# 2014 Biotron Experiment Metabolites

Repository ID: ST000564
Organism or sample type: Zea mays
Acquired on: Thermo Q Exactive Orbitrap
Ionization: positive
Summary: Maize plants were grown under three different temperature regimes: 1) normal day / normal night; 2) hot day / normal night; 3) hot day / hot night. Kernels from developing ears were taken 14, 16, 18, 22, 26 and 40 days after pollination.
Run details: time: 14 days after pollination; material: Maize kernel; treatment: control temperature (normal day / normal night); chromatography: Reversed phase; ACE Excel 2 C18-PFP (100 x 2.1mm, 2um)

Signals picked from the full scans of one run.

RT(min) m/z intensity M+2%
0.64 270.9554 3.7e5 -
0.64 160.1812 2.7e5 -
0.64 235.9525 2.6e5 -
0.64 188.0577 2.1e5 -
0.64 161.0299 1.8e5 -
0.64 244.9472 1.7e5 -
0.64 173.0304 1.3e5 -
0.64 165.5134 1.1e5 -
0.64 214.9799 1.0e5 -
0.65 216.0011 6.5e5 -
0.65 171.9595 3.6e5 -
0.65 212.9366 2.7e5 -
0.65 109.0058 2.5e5 -
0.65 119.0364 2.0e5 -
0.65 311.9717 1.8e5 -
0.65 101.0093 1.7e5 -
0.65 172.0466 1.6e5 -
0.65 160.0095 1.6e5 -
0.65 145.0498 1.5e5 -
0.65 137.0301 1.4e5 -
0.65 272.9426 1.4e5 -
0.65 83.0155 1.4e5 -
0.65 293.9715 1.3e5 -
0.65 94.5464 1.1e5 -
0.65 83.5368 9.0e5 -
0.65 262.0084 8.4e5 -
0.65 261.0118 6.4e5 -
0.65 94.0460 5.6e5 -
0.65 245.9954 4.3e5 -
0.65 71.0301 4.0e5 -
0.65 113.0240 3.2e5 -
0.65 242.9149 3.1e5 -
0.65 116.0020 2.9e5 -
0.65 246.9790 2.9e5 -
0.65 141.0516 2.8e5 -
0.65 304.9695 2.7e5 -
0.65 354.9117 2.5e5 -
0.65 270.9459 2.4e5 -
0.65 309.9751 2.3e5 -
0.65 285.0241 1.9e5 -
0.65 126.5285 1.7e5 -
0.65 237.9484 1.6e5 -
0.65 232.9998 1.2e5 -
0.65 107.0308 1.2e5 -
0.65 234.0114 1.2e5 -
0.66 286.9595 1.8e6 -
0.66 192.9849 1.5e6 -
0.66 118.0357 1.2e6 -
0.66 147.0144 1.1e6 -
0.66 221.9819 9.8e5 -
0.66 287.9602 7.3e5 -
0.66 150.0252 6.5e5 -
0.66 173.0414 4.4e5 -
0.66 153.9489 4.3e5 -
0.66 160.9936 3.6e5 -
0.66 190.9797 3.3e5 -
0.66 148.9435 3.3e5 -
0.66 70.9806 3.2e5 -
0.66 179.0041 3.2e5 -
0.66 189.0543 3.1e5 -
0.66 263.9339 2.9e5 -
0.66 283.9415 2.8e5 -
0.66 314.9535 2.8e5 -
0.66 194.9737 2.3e5 -
0.66 384.9251 2.1e5 -
0.66 221.9314 2.0e5 -
0.66 120.0331 1.8e5 -
0.66 129.9795 1.5e5 -
0.66 383.9294 1.4e5 -
0.66 210.9524 1.4e5 -
0.66 183.0620 1.3e5 -
0.66 385.9261 1.3e5 -
0.66 147.0255 1.7e6 -
0.66 157.0153 1.5e6 4
0.66 170.0468 1.4e6 -
0.66 288.9557 9.2e5 -
0.66 265.0160 8.9e5 -
0.66 83.0383 8.1e5 -
0.66 82.0147 8.0e5 -
0.66 70.0136 6.9e5 -
0.66 160.0459 5.3e5 -
0.66 165.0250 4.9e5 -
0.66 91.5433 4.8e5 -
0.66 402.9377 4.5e5 -
0.66 81.5214 4.3e5 -
0.66 194.9825 4.2e5 -
0.66 289.9566 4.0e5 -
0.66 401.9409 3.7e5 -
0.66 149.0230 3.6e5 -
0.66 332.9646 3.4e5 -
0.66 192.9777 2.8e5 -
0.66 269.9493 2.7e5 -
0.66 188.0523 2.5e5 -
0.66 117.9463 2.5e5 -
0.66 249.9264 2.4e5 -
0.66 263.9473 2.3e5 -
0.66 138.9916 2.3e5 -
0.66 135.9567 2.2e5 -
0.66 104.0202 2.0e5 -
0.66 185.0412 1.9e5 -
0.66 183.9634 1.9e5 -
0.66 184.9602 1.8e5 -
0.66 172.9426 1.8e5 -
0.66 84.0123 1.6e5 -
0.66 423.9555 1.5e5 -
0.66 171.0258 1.5e5 -
0.66 263.0030 1.4e5 -
0.66 106.9720 1.2e5 -
0.66 190.9893 1.2e5 -
0.66 240.9535 1.2e5 -
0.66 258.9641 1.2e5 -
0.66 81.0152 1.2e5 -
0.67 142.0356 1.3e6 14
0.67 167.9638 1.0e6 -
0.67 119.0197 8.6e5 16
0.67 170.0304 8.0e5 -
0.67 115.9892 7.7e5 -
0.67 130.9656 7.1e5 -
0.67 400.9396 6.4e5 -
0.67 182.9625 6.0e5 -
0.67 170.0414 5.8e5 -
0.67 258.9285 4.9e5 -
0.67 283.0270 4.0e5 -
0.67 266.0173 2.9e5 -
0.67 290.9530 2.6e5 -
0.67 79.5204 2.4e5 -
0.67 285.9400 2.2e5 -
0.67 165.0514 2.2e5 -
0.67 403.9378 2.1e5 -
0.67 208.9554 1.9e5 -
0.67 73.5328 1.9e5 -
0.67 192.0359 1.9e5 -
0.67 498.9084 1.8e5 -
0.67 172.0096 1.8e5 -
0.67 272.9532 1.7e5 -
0.67 92.5232 1.6e5 -
0.67 262.9238 1.6e5 -
0.67 470.9133 1.6e5 -
0.67 316.9521 1.5e5 -
0.67 106.9640 1.4e5 -
0.67 263.0101 1.4e5 -
0.67 84.9605 1.4e6 -
0.67 149.9533 1.3e6 -
0.67 144.9479 7.6e5 -
0.67 162.0077 7.4e5 -
0.67 222.9794 6.6e5 -
0.67 268.9489 5.6e5 -
0.67 169.9609 5.0e5 -
0.67 257.9776 4.8e5 -
0.67 255.9392 4.7e5 -
0.67 281.9440 4.6e5 -
0.67 197.0414 4.5e5 -
0.67 140.9623 3.9e5 -
0.67 126.9375 3.7e5 -
0.67 193.9856 3.6e5 -
0.67 240.9176 3.4e5 -
0.67 232.9233 3.4e5 -
0.67 260.9252 3.3e5 -
0.67 267.0138 3.2e5 -
0.67 261.0056 3.0e5 -
0.67 188.0409 3.0e5 -
0.67 273.9498 2.5e5 -
0.67 265.9308 2.5e5 -
0.67 382.9289 2.5e5 -
0.67 166.9867 2.4e5 -
0.67 85.0294 2.4e5 -
0.67 149.0120 1.8e5 -
0.67 90.1052 1.6e5 -
0.67 404.9345 1.5e5 -
0.67 130.9332 1.3e5 -
0.67 310.9760 1.3e5 -
0.67 157.9744 1.2e5 -
0.67 305.9708 1.2e5 -
0.67 198.9405 1.2e5 -
0.67 334.9624 1.2e5 -
0.68 216.9515 1.5e6 -
0.68 148.9763 1.2e6 -
0.68 234.9620 1.0e6 15
0.68 239.9674 5.0e5 -
0.68 158.9728 3.5e5 -
0.68 306.9658 2.9e5 -
0.68 217.9897 2.4e5 -
0.68 192.0625 1.9e5 -
0.68 165.0361 1.9e5 -
0.68 222.9857 1.9e5 -
0.68 330.9316 1.8e5 -
0.68 217.9986 1.6e5 -
0.68 496.9098 1.6e5 -
0.68 181.9889 1.6e5 -
0.68 244.9137 1.6e5 -
0.68 100.0766 1.5e5 -
0.68 333.9659 1.4e5 -
0.68 221.1502 1.4e5 -
0.68 172.9777 1.0e5 -
0.68 116.0713 6.6e5 -
0.68 115.0875 1.9e5 -
0.68 157.0829 1.9e5 -
0.68 268.9610 1.4e5 -
0.68 250.9340 1.3e5 -
0.68 84.0817 1.1e5 -
